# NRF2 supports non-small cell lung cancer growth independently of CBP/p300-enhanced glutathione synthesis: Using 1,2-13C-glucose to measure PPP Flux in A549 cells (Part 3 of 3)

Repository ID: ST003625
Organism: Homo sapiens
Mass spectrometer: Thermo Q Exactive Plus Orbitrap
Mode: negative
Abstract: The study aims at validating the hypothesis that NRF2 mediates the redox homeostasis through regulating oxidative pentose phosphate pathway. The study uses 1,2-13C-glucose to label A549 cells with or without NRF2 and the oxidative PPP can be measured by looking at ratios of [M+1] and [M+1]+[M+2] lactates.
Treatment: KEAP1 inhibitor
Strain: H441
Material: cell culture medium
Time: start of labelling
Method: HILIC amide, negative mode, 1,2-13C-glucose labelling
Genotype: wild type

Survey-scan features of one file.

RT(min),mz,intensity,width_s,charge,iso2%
4.21,61.032,7.3e4,13,-,-
4.21,130.050,7.2e4,3,-,-
4.21,96.959,1.1e6,1,-,-
4.21,327.087,1.2e5,6,-,-
4.21,222.061,8.4e4,2,-,-
4.21,252.978,8.0e4,3,-,-
4.22,76.969,1.0e5,22,-,-
4.22,125.042,5.3e5,25,-,-
4.22,330.032,3.5e5,5,-,-
4.22,130.991,2.1e5,5,-,-
4.22,378.058,8.6e4,2,-,-
4.23,60.019,2.6e5,2,-,-
4.23,131.045,1.8e5,8,-,-
4.23,164.020,1.8e5,5,-,-
4.23,355.978,1.5e5,4,-,-
4.23,410.050,1.1e5,3,-,-
4.23,391.909,1.1e5,4,-,-
4.23,246.936,9.8e4,6,-,-
4.23,313.931,6.6e5,5,-,-
4.23,314.931,2.8e5,5,-,-
4.23,371.065,2.1e5,5,-,-
4.23,247.990,1.9e5,5,-,-
4.23,250.981,1.3e5,3,-,-
4.23,141.011,1.1e5,3,-,-
4.24,123.901,7.1e5,8,-,-
4.24,125.899,2.7e5,5,-,-
4.24,158.892,2.1e5,6,-,-
4.24,248.986,1.8e5,6,-,-
4.24,351.860,1.0e5,4,-,-
4.24,288.909,9.9e4,3,-,-
4.24,119.528,9.1e4,4,-,-
4.24,312.849,8.3e4,2,-,-
4.24,142.025,7.9e4,7,-,-
4.24,237.871,8.4e5,5,-,-
4.24,163.519,7.8e5,6,-,-
4.24,236.870,5.5e5,5,-,-
4.24,239.871,5.0e5,5,-,-
4.24,156.894,4.4e5,5,-,-
4.24,160.892,4.3e5,5,-,-
4.24,141.524,3.4e5,3,-,-
4.24,161.893,2.7e5,5,-,-
4.24,121.040,1.8e5,6,-,-
4.24,161.913,1.7e5,4,-,-
4.24,203.056,1.3e5,3,-,-
4.24,132.867,1.3e5,6,-,-
4.24,315.849,9.2e4,4,-,-
4.24,132.029,7.6e4,9,-,-
4.25,238.870,9.3e5,5,-,-
4.25,121.028,8.7e5,30,-,-
4.25,234.872,8.3e5,4,-,-
4.25,114.935,7.6e5,27,-,-
4.25,240.067,6.3e5,2,-,-
4.25,98.955,6.3e5,2,-,-
4.25,273.883,4.9e5,3,-,-
4.25,242.873,4.4e5,5,-,-
4.25,338.795,2.8e5,1,-,-
4.25,60.019,2.7e5,2,-,-
4.25,200.945,2.2e5,4,-,-
4.25,406.024,2.2e5,1,-,-
4.25,191.487,1.7e5,1,-,-
4.25,311.169,1.6e5,3,-,-
4.25,127.039,1.6e5,3,-,-
4.25,260.873,1.5e5,2,-,-
4.25,129.018,1.5e5,5,-,-
4.25,317.030,1.4e5,2,-,-
4.25,187.024,1.3e5,2,-,-
4.25,60.014,1.2e5,4,-,-
4.25,135.894,1.2e5,1,-,-
4.25,270.889,1.1e5,3,-,-
4.25,164.011,1.1e5,3,-,-
4.25,130.956,1.0e5,6,-,-
4.25,324.914,9.6e4,1,-,-
4.25,271.046,9.3e4,2,-,-
4.25,342.798,8.9e4,2,-,-
4.25,297.153,8.2e4,6,-,-
4.25,220.971,8.1e4,6,-,-
4.25,155.070,7.8e4,4,-,-
4.25,314.848,7.7e4,2,-,-
4.25,424.081,1.0e6,4,2,-
4.25,419.089,1.0e6,2,1,-
4.25,311.020,1.0e6,3,1,-
4.25,134.894,9.4e5,2,-,-
4.25,175.024,9.0e5,1,-,-
4.25,192.911,8.7e5,2,-,-
4.25,114.933,7.9e5,8,-,-
4.25,427.972,7.3e5,1,1,-
4.25,196.903,6.2e5,2,-,-
4.25,213.482,6.0e5,1,2,-
4.25,95.951,5.9e5,5,-,-
4.25,162.893,5.9e5,5,-,-
4.25,135.944,5.1e5,10,-,-
4.25,112.954,5.0e5,5,-,-
4.25,178.962,3.6e5,3,-,-
4.25,340.796,3.3e5,1,-,-
4.25,159.893,3.3e5,5,-,-
4.25,137.939,3.0e5,2,-,-
4.25,174.937,2.8e5,1,-,-
4.25,136.891,2.7e5,2,-,-
4.25,216.909,2.5e5,2,-,-
4.25,237.952,2.2e5,4,-,-
4.25,274.880,2.2e5,3,-,-
4.25,556.599,2.2e5,3,2,-
4.25,99.925,2.2e5,5,-,-
4.25,337.796,2.1e5,1,-,-
4.25,339.796,2.1e5,1,-,-
4.25,171.029,2.0e5,1,-,-
4.25,82.012,1.8e5,3,-,-
4.25,273.891,1.8e5,2,-,-
4.25,334.798,1.8e5,1,-,-
4.25,284.920,1.7e5,2,-,-
4.25,329.030,1.7e5,2,-,-
4.25,210.900,1.5e5,3,-,-
4.25,97.958,1.4e5,2,-,-
4.25,248.845,1.4e5,5,-,-
4.25,418.583,1.4e5,4,-,-
4.25,124.990,1.3e5,2,-,-
4.25,98.963,1.3e5,2,-,-
4.25,157.013,1.3e5,1,-,-
4.25,336.860,1.2e5,1,-,-
4.25,502.012,1.2e5,1,-,-
4.25,316.848,1.2e5,3,-,-
4.25,410.575,1.1e5,9,-,-
4.25,154.938,8.2e4,10,-,-
4.25,420.073,7.9e4,6,-,-
4.25,373.083,7.9e4,5,-,-
4.26,343.059,1.2e6,4,2,-
4.26,372.062,9.7e5,4,2,-
4.26,118.926,4.9e5,5,-,-
4.26,254.949,3.9e5,3,-,-
4.26,350.861,3.0e5,3,-,-
4.26,357.052,2.8e5,8,2,-
4.26,276.931,1.7e5,4,-,-
4.26,143.915,1.6e5,8,-,-
4.26,365.055,1.4e5,6,-,-
4.26,318.848,1.3e5,4,-,-
4.26,342.052,1.1e5,4,-,-
4.26,267.030,9.8e4,5,-,-
4.26,314.878,7.9e4,2,-,-
4.26,241.870,7.8e4,5,-,-
4.26,142.040,7.4e4,5,-,-
4.26,208.934,9.3e5,7,-,-
4.26,410.083,4.7e5,5,1,-
4.26,210.931,4.2e5,6,-,-
4.26,334.054,1.6e5,2,-,-
4.26,118.932,1.5e5,5,-,-
4.26,325.184,1.4e5,3,-,-
4.26,209.934,1.2e5,8,-,-
4.26,371.399,9.6e4,6,-,-
4.26,248.939,8.6e4,6,-,-
4.27,370.730,3.1e5,5,-,-
4.27,256.961,1.5e5,4,-,-
4.27,127.896,1.3e5,13,-,-
4.27,363.555,1.2e5,4,-,-
4.27,383.053,8.8e4,6,-,-
4.27,409.075,8.2e4,4,-,-
4.27,365.063,7.8e4,3,-,-
4.27,290.894,7.8e4,7,-,-
4.27,173.003,2.2e5,5,-,-
4.27,286.912,2.0e5,3,-,-
4.27,321.064,1.1e5,6,-,-
4.27,185.045,7.5e4,3,-,-
4.27,183.102,7.2e4,3,-,-
4.28,313.931,7.3e5,3,-,-
4.28,125.899,2.8e5,5,-,-
4.28,344.062,1.4e5,4,-,-
4.28,315.928,1.1e5,3,-,-
4.28,391.909,1.1e5,3,-,-
4.28,358.934,8.7e4,5,-,-
4.28,178.983,8.5e4,4,-,-
4.28,216.898,7.7e4,10,-,-
4.28,133.923,7.6e4,8,-,-
4.28,330.032,3.7e5,3,-,-
4.28,425.084,1.7e5,5,-,-
4.28,250.981,1.2e5,3,-,-
4.28,234.976,8.5e4,3,-,-
4.28,250.942,7.5e4,6,-,-
4.29,278.001,5.7e5,4,-,-
4.29,282.385,2.2e5,4,3,-
4.29,130.991,2.0e5,2,-,-
4.29,248.960,1.6e5,3,-,-
4.29,425.123,1.6e5,3,-,-
4.29,353.042,1.4e5,4,-,-
4.29,282.948,1.0e5,4,-,-
4.29,176.016,9.8e4,4,-,-
4.29,200.023,8.2e4,2,-,-
4.29,116.923,7.7e4,2,-,-
4.29,435.072,1.4e5,5,-,-
4.29,355.978,1.1e5,3,-,-
4.29,292.892,9.7e4,3,-,-
4.29,369.097,9.4e4,3,-,-
4.29,327.087,8.8e4,3,-,-
4.30,364.070,3.9e5,4,2,-
4.30,364.562,1.8e5,5,-,-
4.30,228.370,1.5e5,5,3,-
4.30,174.961,8.2e4,4,-,-
4.30,354.050,1.2e5,3,-,-
4.30,410.586,2.3e5,4,-,-
4.31,154.946,7.6e5,2,-,-
4.31,173.957,5.8e5,4,-,-
4.31,174.954,5.1e5,4,-,-
